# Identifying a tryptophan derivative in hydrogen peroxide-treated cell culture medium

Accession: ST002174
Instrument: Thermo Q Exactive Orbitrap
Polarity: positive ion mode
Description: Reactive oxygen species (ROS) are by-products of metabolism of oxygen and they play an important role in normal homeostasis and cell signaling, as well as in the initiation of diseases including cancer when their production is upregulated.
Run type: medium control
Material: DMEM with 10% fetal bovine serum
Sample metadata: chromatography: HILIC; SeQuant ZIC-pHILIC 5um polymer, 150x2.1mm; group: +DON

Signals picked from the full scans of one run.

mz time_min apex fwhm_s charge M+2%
141.9988 10.92 2.5e4 7 - -
163.0810 10.92 2.5e4 9 - -
200.0659 10.92 2.4e4 8 - -
220.0809 10.92 2.2e4 14 - -
118.0560 10.94 7.2e4 17 - -
110.0505 10.94 5.6e4 16 - -
202.9996 10.94 5.2e4 14 - -
130.9664 10.94 4.4e4 14 - -
199.0999 10.94 3.3e4 18 - -
113.0712 10.94 2.7e4 20 - -
159.1568 10.94 2.3e4 14 - -
180.9778 10.94 2.1e4 10 - -
302.0696 10.96 1.6e5 17 - -
281.0290 10.96 1.5e5 14 - -
184.0448 10.96 1.2e5 19 - -
212.0389 10.96 1.1e5 17 - -
139.0500 10.96 7.7e4 28 - -
193.0941 10.96 6.7e4 22 - -
219.0168 10.96 5.4e4 18 - -
386.1450 10.96 4.7e4 9 - -
97.0288 10.96 4.1e4 6 - -
276.0737 10.96 3.7e4 11 - -
306.0288 10.96 3.6e4 16 - -
162.0755 10.96 3.5e4 13 - -
145.0493 10.96 3.5e4 8 - -
323.0812 10.96 3.4e4 11 - -
390.1042 10.96 3.3e4 9 - -
127.0391 10.96 3.2e4 14 - -
195.0871 10.96 3.0e4 8 - -
322.9988 10.96 2.1e4 11 - -
385.0025 10.99 7.0e4 18 - -
200.0222 10.99 6.4e4 19 - -
143.0188 10.99 6.3e4 13 - -
203.0396 10.99 5.4e4 15 - -
383.1021 10.99 4.8e4 11 - -
105.0426 10.99 4.7e4 36 - -
412.1118 10.99 4.3e4 11 - -
182.1033 10.99 4.3e4 5 - -
211.9255 10.99 3.6e4 17 - -
218.1533 10.99 3.5e4 20 - -
